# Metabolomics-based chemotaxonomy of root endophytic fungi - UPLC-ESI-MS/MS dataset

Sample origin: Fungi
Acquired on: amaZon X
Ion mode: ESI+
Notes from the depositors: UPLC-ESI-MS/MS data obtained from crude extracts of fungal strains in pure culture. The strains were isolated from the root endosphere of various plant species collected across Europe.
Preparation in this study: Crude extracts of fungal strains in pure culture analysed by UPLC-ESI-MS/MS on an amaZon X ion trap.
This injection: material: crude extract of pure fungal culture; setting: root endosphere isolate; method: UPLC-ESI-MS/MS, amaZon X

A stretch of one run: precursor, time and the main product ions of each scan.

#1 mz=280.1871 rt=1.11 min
intense [> 50 %]: 180.0271
faint [≤ 15 %]: 148.0320 153.0779 182.0534 243.1200 248.1050 255.8548 261.0886 262.0747 265.9067

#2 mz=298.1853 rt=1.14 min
intense [> 50 %]: 280.0650
moderate [15–50 %]: 180.0511
faint [≤ 15 %]: 181.0661 278.0420 279.0699 280.9411 281.1528

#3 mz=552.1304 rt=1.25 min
intense [> 50 %]: 386.0218 387.0238
moderate [15–50 %]: 388.0032

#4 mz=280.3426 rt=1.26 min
intense [> 50 %]: 180.0273
faint [≤ 15 %]: 148.0579 153.0210 182.0676 205.0000 248.0774 261.1327

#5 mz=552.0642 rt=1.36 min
intense [> 50 %]: 385.9981 387.0054
moderate [15–50 %]: 388.0358
faint [≤ 15 %]: 478.2172

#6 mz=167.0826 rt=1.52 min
intense [> 50 %]: 147.0428
faint [≤ 15 %]: 109.1152 125.1661 132.8969 136.9933 148.0289

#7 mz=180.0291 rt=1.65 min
intense [> 50 %]: 120.0198 149.9280 153.0309 159.9098
moderate [15–50 %]: 121.0528 158.8803
faint [≤ 15 %]: 151.9593

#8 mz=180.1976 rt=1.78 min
intense [> 50 %]: 120.0665 159.9220
moderate [15–50 %]: 120.9219 133.0221 153.1192 161.9283 162.8971 163.9290 165.8657

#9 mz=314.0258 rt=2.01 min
intense [> 50 %]: 269.9990
moderate [15–50 %]: 267.9675
faint [≤ 15 %]: 172.1062 270.9917 277.2230 283.9832 294.0728 295.0293 296.3387 297.9993

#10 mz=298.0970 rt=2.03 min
intense [> 50 %]: 180.0334 280.0776
faint [≤ 15 %]: 153.0521 182.0256 253.9987 279.1980

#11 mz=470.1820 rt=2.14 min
intense [> 50 %]: 407.9436
moderate [15–50 %]: 339.9847 345.9583 363.9610 408.9393 425.9649
faint [≤ 15 %]: 338.0908 346.9499 381.9557 410.0010

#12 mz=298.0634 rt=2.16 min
intense [> 50 %]: 180.0317 280.0651
moderate [15–50 %]: 278.0428
faint [≤ 15 %]: 181.0527 182.0782 260.0347 279.0742 279.2832 281.0056 296.0186

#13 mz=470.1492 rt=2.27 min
intense [> 50 %]: 338.1597 339.9814
moderate [15–50 %]: 272.0129 332.0298 339.1711 407.9613 409.0078 424.0506 425.0186 452.0052

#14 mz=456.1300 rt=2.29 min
intense [> 50 %]: 274.0456 318.0323 325.9926
moderate [15–50 %]: 261.9336 272.0536 289.9677 325.0450 409.9854 437.9432 439.0128

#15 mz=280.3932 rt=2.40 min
intense [> 50 %]: 180.0414
moderate [15–50 %]: 262.0817
faint [≤ 15 %]: 148.0108 150.0204 153.0135 182.0405 249.0957 252.0522 258.0365 261.0602

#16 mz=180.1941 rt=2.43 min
intense [> 50 %]: 160.0569
faint [≤ 15 %]: 119.9906 132.0082 137.0856 153.0116

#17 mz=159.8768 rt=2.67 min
intense [> 50 %]: 114.9438 140.0892 141.1137 141.9174 149.9276

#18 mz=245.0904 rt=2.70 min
intense [> 50 %]: 120.0823 217.0868
moderate [15–50 %]: 196.9538 215.0295 224.9420 227.0200
faint [≤ 15 %]: 102.0901 200.0217 200.9263 225.9681

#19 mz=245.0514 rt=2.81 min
intense [> 50 %]: 120.1073 217.1009
moderate [15–50 %]: 102.0749 161.0504 183.0605 197.0121 215.0270 225.0632 225.9731 227.0338

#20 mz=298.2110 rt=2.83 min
intense [> 50 %]: 280.0677
moderate [15–50 %]: 180.0435
faint [≤ 15 %]: 272.9875 278.0351 279.0469 280.9639

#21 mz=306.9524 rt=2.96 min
intense [> 50 %]: 261.0139 287.1047 288.9731
moderate [15–50 %]: 191.0567 216.9866 220.9836 235.0910 245.0211 247.0104 287.9832

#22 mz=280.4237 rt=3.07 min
intense [> 50 %]: 179.9890
moderate [15–50 %]: 258.0245
faint [≤ 15 %]: 148.0449 148.9557 153.0454 182.0791 230.0872 252.1509 261.0239 262.1197

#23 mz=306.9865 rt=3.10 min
intense [> 50 %]: 261.0405
moderate [15–50 %]: 163.0542 217.0436 219.0163 235.0425 247.0110 287.0601 288.1053 289.0319
faint [≤ 15 %]: 243.0543

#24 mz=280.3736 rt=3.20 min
intense [> 50 %]: 180.0147
moderate [15–50 %]: 258.0153
faint [≤ 15 %]: 153.0222 182.0467 248.1074 252.0868 260.0838 261.1710 262.0697 263.1370

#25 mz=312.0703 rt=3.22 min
intense [> 50 %]: 145.0409 177.0124 188.0055
faint [≤ 15 %]: 178.0262 280.9142 281.9691 282.9778 292.0411 293.0403 294.0453

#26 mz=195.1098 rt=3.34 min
intense [> 50 %]: 166.0532 176.9652
moderate [15–50 %]: 149.0367 164.8659
faint [≤ 15 %]: 133.0845 136.0530 151.0742 167.0013

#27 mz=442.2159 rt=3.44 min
intense [> 50 %]: 423.9969
moderate [15–50 %]: 424.9792
faint [≤ 15 %]: 405.9409 407.0631 423.1340 426.0322

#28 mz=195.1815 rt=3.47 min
intense [> 50 %]: 149.0290 166.0526 177.0173
moderate [15–50 %]: 164.9859
faint [≤ 15 %]: 118.0220 135.0491 137.0531 150.8654 152.8364 170.8968

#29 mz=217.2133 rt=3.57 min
intense [> 50 %]: 172.1930 175.8854 188.9543 197.0733
moderate [15–50 %]: 117.0883 161.0881 170.1051 171.0217 191.8343 198.0468

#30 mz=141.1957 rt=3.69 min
intense [> 50 %]: 139.0496

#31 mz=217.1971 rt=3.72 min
intense [> 50 %]: 197.0470
moderate [15–50 %]: 115.9906 133.0839 161.0659 169.9933 173.0430 175.9106 187.9911 189.0839 193.9276

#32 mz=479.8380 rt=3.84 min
intense [> 50 %]: 460.0359 461.0277 462.0765
moderate [15–50 %]: 386.0416 395.0232 405.0033 405.9962 422.9583 463.0621
faint [≤ 15 %]: 386.9762

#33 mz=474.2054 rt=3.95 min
intense [> 50 %]: 429.9873 430.9459
moderate [15–50 %]: 387.0945 412.0576 431.9800 432.7356 433.0940 447.9649
faint [≤ 15 %]: 434.8431 438.1573

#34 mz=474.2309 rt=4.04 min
intense [> 50 %]: 428.0206 429.9666 430.9924
moderate [15–50 %]: 387.0444 412.0656 412.9828 430.1302 432.4456 456.0636 457.0265

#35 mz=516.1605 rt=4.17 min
intense [> 50 %]: 409.9961 428.0267 472.0013 473.0399 498.0204 499.0204
moderate [15–50 %]: 410.9977 455.0073 474.0026 497.0459

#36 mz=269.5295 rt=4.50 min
intense [> 50 %]: 226.9316 240.0639
moderate [15–50 %]: 151.0697 222.0504 232.9943 240.9929 250.0815 251.0137
faint [≤ 15 %]: 215.0574 223.0827

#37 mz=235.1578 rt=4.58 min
intense [> 50 %]: 150.9988
moderate [15–50 %]: 192.9890 216.9818
faint [≤ 15 %]: 110.9916 125.0542 148.9707 215.0596

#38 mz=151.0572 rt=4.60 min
intense [> 50 %]: 107.0842 130.7718 149.1828

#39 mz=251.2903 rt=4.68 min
intense [> 50 %]: 205.0620 233.0616
moderate [15–50 %]: 159.0222 163.9355 181.9359 187.0759 203.0789 207.0332 221.0934 231.0169

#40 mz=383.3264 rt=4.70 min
intense [> 50 %]: 347.2142 365.2013
moderate [15–50 %]: 329.2018 366.1973
faint [≤ 15 %]: 237.1719 311.2046 330.2231 348.2164 363.1755 364.2098

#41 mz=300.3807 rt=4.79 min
intense [> 50 %]: 184.1158
moderate [15–50 %]: 224.1740 282.2001
faint [≤ 15 %]: 123.1097 140.0818 151.1519 166.1270 167.1000 185.0952 240.1408

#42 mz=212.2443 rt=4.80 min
intense [> 50 %]: 180.0890
moderate [15–50 %]: 124.9164 167.1469
faint [≤ 15 %]: 127.0491 138.9658 139.1167 152.1136 156.0258 165.1346 194.1116

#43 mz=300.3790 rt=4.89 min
intense [> 50 %]: 184.1105 259.0084
moderate [15–50 %]: 224.1490 282.1332
faint [≤ 15 %]: 123.0801 166.1651 167.1142 179.0846 225.1612 240.1879

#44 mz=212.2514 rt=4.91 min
intense [> 50 %]: 180.0241
moderate [15–50 %]: 152.1400 167.0087 184.1112 185.1025 193.0960 210.1468
faint [≤ 15 %]: 167.1812 182.1524 191.9853

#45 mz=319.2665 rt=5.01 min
intense [> 50 %]: 300.9908
faint [≤ 15 %]: 151.0056 192.9819 195.0106 259.0546 290.1104 299.0921 300.0594 302.0816

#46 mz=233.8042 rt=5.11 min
intense [> 50 %]: 191.0028 215.0478 216.9951
moderate [15–50 %]: 186.0650 205.0372
faint [≤ 15 %]: 129.0144 149.0713 150.9593 176.9976 187.1305

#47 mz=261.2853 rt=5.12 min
intense [> 50 %]: 217.0212
moderate [15–50 %]: 243.0192
faint [≤ 15 %]: 218.0509 233.0440 244.0426

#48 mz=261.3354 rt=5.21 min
intense [> 50 %]: 217.0563 243.0282
faint [≤ 15 %]: 218.0802 219.0016 233.0533

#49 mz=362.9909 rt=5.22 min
intense [> 50 %]: 309.1350 327.1484 343.1073 345.1250
moderate [15–50 %]: 247.0685 325.1082 344.1274
faint [≤ 15 %]: 229.0724 267.1092 285.1447

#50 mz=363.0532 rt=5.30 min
intense [> 50 %]: 309.1426 345.0883
moderate [15–50 %]: 173.0896 229.1038 327.1590 343.1393
faint [≤ 15 %]: 247.1639 287.0423 291.1049 346.0166

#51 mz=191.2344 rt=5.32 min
intense [> 50 %]: 135.0840
moderate [15–50 %]: 105.0437 117.1412 130.9577
faint [≤ 15 %]: 129.9688

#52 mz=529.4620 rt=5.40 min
intense [> 50 %]: 501.0831
moderate [15–50 %]: 443.0793 469.0653 487.0573 502.1057 511.0669 514.0540
faint [≤ 15 %]: 444.0618 499.0416 503.0575

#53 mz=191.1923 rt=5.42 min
intense [> 50 %]: 129.0215 145.0845 154.9910 171.0236
moderate [15–50 %]: 162.2091

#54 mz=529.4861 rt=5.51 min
intense [> 50 %]: 501.0806
moderate [15–50 %]: 443.0582 485.1437 487.0307 502.0455 510.0699 511.0341 512.0322 513.0073
faint [≤ 15 %]: 468.9987

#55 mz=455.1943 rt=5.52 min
intense [> 50 %]: 315.0267
moderate [15–50 %]: 316.0531 436.9668
faint [≤ 15 %]: 287.0569 288.0374 316.9954 333.0125 438.0319

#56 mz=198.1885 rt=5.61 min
intense [> 50 %]: 153.1205 180.0897 181.0181
moderate [15–50 %]: 111.1277 125.0307 139.0180
faint [≤ 15 %]: 114.9904 137.1151 151.8340 168.0217

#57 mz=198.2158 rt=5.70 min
intense [> 50 %]: 125.1269 139.0463 153.0946 180.0823 181.0564
moderate [15–50 %]: 142.0071 156.1064 169.9999
faint [≤ 15 %]: 135.0871 170.1808

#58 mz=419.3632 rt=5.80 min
intense [> 50 %]: 363.0702
moderate [15–50 %]: 362.0841 364.0580
faint [≤ 15 %]: 324.1117 325.1006 365.1053 401.1586 402.1559 403.1270

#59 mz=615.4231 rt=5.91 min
intense [> 50 %]: 597.1245
moderate [15–50 %]: 419.1110 539.1744 556.1794 598.1161
faint [≤ 15 %]: 457.1869 458.1458 557.1406 572.1899 599.1047

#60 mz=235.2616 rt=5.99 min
intense [> 50 %]: 189.0732
moderate [15–50 %]: 217.0884
faint [≤ 15 %]: 151.0508 161.0553 175.1016 207.0451

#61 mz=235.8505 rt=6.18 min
intense [> 50 %]: 189.0913 217.1251
moderate [15–50 %]: 175.1113
faint [≤ 15 %]: 139.1467 150.9509 157.1469 206.9581 207.8993 218.1083

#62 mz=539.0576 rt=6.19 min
intense [> 50 %]: 495.0789
moderate [15–50 %]: 496.0771 521.0726 522.0598
faint [≤ 15 %]: 443.1266 467.0778 482.9370 493.0363 497.1322 520.0701

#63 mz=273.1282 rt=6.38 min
intense [> 50 %]: 255.0067
moderate [15–50 %]: 243.0588
faint [≤ 15 %]: 172.9951 225.0699 245.0189

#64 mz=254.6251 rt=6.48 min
intense [> 50 %]: 137.0717 183.0803
moderate [15–50 %]: 221.0485
faint [≤ 15 %]: 123.1063 138.0899 193.0821

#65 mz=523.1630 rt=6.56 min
intense [> 50 %]: 505.1022
moderate [15–50 %]: 408.0619 409.0768 506.1229
faint [≤ 15 %]: 367.1035 390.0603 410.0447 475.0978 503.1433 504.1428

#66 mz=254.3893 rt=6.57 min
intense [> 50 %]: 137.0519
moderate [15–50 %]: 183.0648 193.0903 221.0083
faint [≤ 15 %]: 138.0350 194.0315 222.0449 234.0741

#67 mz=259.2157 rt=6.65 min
intense [> 50 %]: 184.9702 191.0486 241.0009
moderate [15–50 %]: 121.0532 185.1511 187.0052 229.0274 239.0601
faint [≤ 15 %]: 141.1471 237.2094

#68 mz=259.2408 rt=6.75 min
intense [> 50 %]: 155.0531 157.0665 212.9397 215.1804 229.0307 239.1195 241.1412
moderate [15–50 %]: 184.9243 187.1162 214.9164

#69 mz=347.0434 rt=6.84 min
intense [> 50 %]: 329.1643
moderate [15–50 %]: 201.0742 311.1667 327.1407 330.1447
faint [≤ 15 %]: 187.1709 273.0663 289.1222 293.1640 309.1755

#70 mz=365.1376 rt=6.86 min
intense [> 50 %]: 329.1856 347.1840
moderate [15–50 %]: 311.1816 348.1606
faint [≤ 15 %]: 249.1962 293.1741 312.1499 327.1766 330.1691 345.1977

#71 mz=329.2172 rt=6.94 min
intense [> 50 %]: 311.1517
moderate [15–50 %]: 141.0577 147.1163 187.1526 293.1513 294.1877 309.1613 312.1584
faint [≤ 15 %]: 189.1609 251.1185

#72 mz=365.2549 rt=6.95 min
intense [> 50 %]: 329.1857 347.1713
moderate [15–50 %]: 311.2031 330.1529 345.1791 348.1632
faint [≤ 15 %]: 293.1841 319.0026 327.2354 346.1804

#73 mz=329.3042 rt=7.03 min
intense [> 50 %]: 311.1613
moderate [15–50 %]: 147.1095 187.1335 273.0861 293.1522 312.1769
faint [≤ 15 %]: 189.1470 201.1330 251.1441 294.1783

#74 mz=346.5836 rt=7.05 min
intense [> 50 %]: 329.1635
moderate [15–50 %]: 330.1396
faint [≤ 15 %]: 311.1621

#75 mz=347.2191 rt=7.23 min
intense [> 50 %]: 329.1729
moderate [15–50 %]: 201.1418 311.2086 327.1571 330.2195
faint [≤ 15 %]: 187.1503 189.1349 229.1376 293.1898 312.2171

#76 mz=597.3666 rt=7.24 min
intense [> 50 %]: 579.0582
moderate [15–50 %]: 566.0660 580.0946 581.0729
faint [≤ 15 %]: 243.0012 287.0797 459.2086 533.0447 561.1827 578.1340

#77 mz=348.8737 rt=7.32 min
intense [> 50 %]: 221.0720 329.1652
moderate [15–50 %]: 203.0830 251.1243 295.1781 311.1945 313.1917 331.1735
faint [≤ 15 %]: 185.0903 330.1528

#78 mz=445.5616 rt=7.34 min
intense [> 50 %]: 427.0208
moderate [15–50 %]: 428.0229
faint [≤ 15 %]: 342.0422 369.9878 399.0524 411.0505 429.0108

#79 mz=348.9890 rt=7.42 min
intense [> 50 %]: 201.1552 329.1801
moderate [15–50 %]: 187.1161 202.1686 221.1045 311.1577 330.2029 331.2162
faint [≤ 15 %]: 159.0797 251.1342

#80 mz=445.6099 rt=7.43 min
intense [> 50 %]: 383.0370 429.0668
moderate [15–50 %]: 344.0283 399.0541 427.0468
faint [≤ 15 %]: 328.0162 390.0266 395.0391 400.0708 428.0699

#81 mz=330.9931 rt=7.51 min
intense [> 50 %]: 313.1893
moderate [15–50 %]: 217.1112 295.1897 311.0992 314.1799
faint [≤ 15 %]: 189.1567 199.1686 221.0938 273.1794 277.1350

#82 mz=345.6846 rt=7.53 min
intense [> 50 %]: 327.1632
moderate [15–50 %]: 187.1174 201.1502 239.0667 287.1058 309.1712 326.1279 328.1366 329.1646
faint [≤ 15 %]: 199.1332

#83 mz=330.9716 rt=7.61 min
intense [> 50 %]: 311.1545
moderate [15–50 %]: 187.0810 189.1634 293.1318 303.0145 312.1856 313.1919
faint [≤ 15 %]: 147.0998 251.1306 275.1284

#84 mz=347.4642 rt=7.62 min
intense [> 50 %]: 329.1787
moderate [15–50 %]: 311.1478 330.1393
faint [≤ 15 %]: 187.1031 189.1334 201.1559 289.1456 293.1472 301.1948 312.1417

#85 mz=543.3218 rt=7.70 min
intense [> 50 %]: 245.0075 299.0168
moderate [15–50 %]: 175.0333 203.0059 296.9682 515.0504 516.0322 525.0199
faint [≤ 15 %]: 299.9881 526.0350

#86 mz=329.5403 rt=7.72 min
intense [> 50 %]: 293.1182 311.1359
moderate [15–50 %]: 187.0937 273.0876 312.1801
faint [≤ 15 %]: 147.0441 189.1169 201.0786 221.0892 283.1657

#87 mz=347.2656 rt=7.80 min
intense [> 50 %]: 329.1719
moderate [15–50 %]: 187.1699 201.1693 311.1688 327.1686 330.1762
faint [≤ 15 %]: 189.1539 229.1371 289.1306 309.1511

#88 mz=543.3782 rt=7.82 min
intense [> 50 %]: 245.0061 299.0259 525.0171 527.0382
moderate [15–50 %]: 203.0379 297.0299 373.1551 499.0179 524.0043 526.1611

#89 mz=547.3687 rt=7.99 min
intense [> 50 %]: 529.0800
moderate [15–50 %]: 448.1103 530.0442
faint [≤ 15 %]: 501.0580 503.1387 528.0977 531.0099

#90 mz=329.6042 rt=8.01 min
intense [> 50 %]: 311.1603
moderate [15–50 %]: 187.1536 189.1705 293.1437 312.1849 313.1486
faint [≤ 15 %]: 199.1317 273.1356 294.1377 295.1789

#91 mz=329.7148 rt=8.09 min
intense [> 50 %]: 311.1394
moderate [15–50 %]: 187.1137 273.1601 293.1480 312.1857
faint [≤ 15 %]: 147.0985 189.1483 247.1047 251.1487 287.1051

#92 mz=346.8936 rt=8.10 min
intense [> 50 %]: 329.1622
moderate [15–50 %]: 187.1319 201.1382 311.1539 327.1564
faint [≤ 15 %]: 229.0879 293.1656 299.1373 309.1970 328.1627

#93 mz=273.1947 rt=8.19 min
intense [> 50 %]: 167.9907 196.9572 229.0199 230.9901 240.8596 255.0458 257.9326
moderate [15–50 %]: 145.0791 189.0845 213.9606

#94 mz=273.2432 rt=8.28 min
intense [> 50 %]: 209.0691 224.9952 242.0666 255.1005
moderate [15–50 %]: 197.0079 200.0534 213.9315 229.9904 253.2736 262.8418

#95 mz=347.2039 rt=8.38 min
intense [> 50 %]: 329.1791
moderate [15–50 %]: 187.1335 311.1586 327.1281
faint [≤ 15 %]: 145.0998 201.0976 221.0691 223.0120 293.1109 330.2232

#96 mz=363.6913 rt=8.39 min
intense [> 50 %]: 217.1128 345.1697
moderate [15–50 %]: 197.0208 201.1098 215.0485 309.1516 327.1481 329.1979 344.1129 347.1039

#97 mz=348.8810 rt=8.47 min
intense [> 50 %]: 221.0889 313.1744 329.1589 331.2076
moderate [15–50 %]: 203.0895 251.1259 295.1411
faint [≤ 15 %]: 185.0812 211.0481 222.1107

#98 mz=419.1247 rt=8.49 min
intense [> 50 %]: 401.1580
moderate [15–50 %]: 363.1105 387.2082 402.1338
faint [≤ 15 %]: 291.2297 383.1497 385.2040 399.2170

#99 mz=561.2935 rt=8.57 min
intense [> 50 %]: 543.0029
moderate [15–50 %]: 481.0579 497.0241 498.0527 499.0480 500.0647 515.0310 525.0265 543.9944
faint [≤ 15 %]: 545.0637

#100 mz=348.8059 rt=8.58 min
intense [> 50 %]: 329.2003
moderate [15–50 %]: 221.0999 311.2102 313.2046 330.1995 331.1570
faint [≤ 15 %]: 189.1224 203.0868 251.1494 293.1382

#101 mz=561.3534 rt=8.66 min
intense [> 50 %]: 499.0681 543.0265 544.0422 545.0016
moderate [15–50 %]: 481.0641 497.0453 500.0494 515.1062 525.0408 527.0610

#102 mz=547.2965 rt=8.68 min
intense [> 50 %]: 529.0504
moderate [15–50 %]: 273.0634 503.0776 530.0547
faint [≤ 15 %]: 231.0134 485.1002 504.0636

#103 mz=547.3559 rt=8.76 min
intense [> 50 %]: 529.0533
moderate [15–50 %]: 273.0532 503.0778 530.0360
faint [≤ 15 %]: 230.9788 270.9727 485.0676 501.0821 504.0504 531.0250

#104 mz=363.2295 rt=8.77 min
intense [> 50 %]: 345.1726
moderate [15–50 %]: 309.1563 327.1447
faint [≤ 15 %]: 217.1435 281.1039 299.1704 317.1843 328.1808 343.2148 346.1856

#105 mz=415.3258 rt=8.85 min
intense [> 50 %]: 119.1078
moderate [15–50 %]: 133.0390 255.1009 295.0529 383.1155 385.1493 397.1012
faint [≤ 15 %]: 183.0432 277.0582 382.1509

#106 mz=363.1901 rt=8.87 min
intense [> 50 %]: 343.1381 345.2006
moderate [15–50 %]: 169.0615 187.1059 215.0368 217.1296 235.1126 313.1854 315.1667 327.1166

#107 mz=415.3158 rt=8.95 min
intense [> 50 %]: 119.1106 395.2033 396.1386 397.1535
moderate [15–50 %]: 295.0733 329.1995 371.2189 383.0845 385.1458 398.1292

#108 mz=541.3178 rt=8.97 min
intense [> 50 %]: 498.9875 513.0189 522.1405 523.1526 524.1184 525.0782
moderate [15–50 %]: 383.1122 500.0052 509.0877 513.9938

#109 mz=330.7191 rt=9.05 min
intense [> 50 %]: 295.1686 313.1866
moderate [15–50 %]: 189.1097 191.2018 311.1442
faint [≤ 15 %]: 187.1300 201.1579 221.1019 223.0833 253.1144

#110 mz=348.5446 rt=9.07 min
intense [> 50 %]: 331.1865
moderate [15–50 %]: 313.1938 329.2020
faint [≤ 15 %]: 189.1609 295.1888 311.1841 330.2163

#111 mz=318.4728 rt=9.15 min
intense [> 50 %]: 282.2911 300.2629
moderate [15–50 %]: 301.2285
faint [≤ 15 %]: 265.2479 270.3022 283.2101

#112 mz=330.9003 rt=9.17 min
intense [> 50 %]: 311.1793 313.1928
moderate [15–50 %]: 189.1466 293.1058 295.1918
faint [≤ 15 %]: 187.1021 201.1403 251.1498 287.0591 314.1671

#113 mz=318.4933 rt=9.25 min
intense [> 50 %]: 300.2531
moderate [15–50 %]: 282.2919 301.2206
faint [≤ 15 %]: 265.2471 283.2913

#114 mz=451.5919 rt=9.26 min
intense [> 50 %]: 339.2014 399.1584 433.1897
moderate [15–50 %]: 187.1263 355.2042 401.1954 415.1611 418.1103 432.1981 435.1594

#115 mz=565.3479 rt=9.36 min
intense [> 50 %]: 293.1052 295.0966 547.1642
moderate [15–50 %]: 294.1303 546.0179 548.0520
faint [≤ 15 %]: 296.1359 353.1693 487.0675 549.1167

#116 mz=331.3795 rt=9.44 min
intense [> 50 %]: 295.1873 313.1705
moderate [15–50 %]: 314.1840
faint [≤ 15 %]: 189.1508 191.1336 221.1117 223.1002 275.1671 277.1184 296.1376

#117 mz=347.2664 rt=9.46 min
intense [> 50 %]: 329.1651
moderate [15–50 %]: 145.1183 177.1034 187.1420 189.1370 223.1017 293.1343 311.1599 327.1490 330.1200

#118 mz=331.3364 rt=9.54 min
intense [> 50 %]: 295.1688 313.1830
moderate [15–50 %]: 189.1722 311.1474
faint [≤ 15 %]: 187.1170 201.1057 277.2237 293.1329 312.1696 314.1721
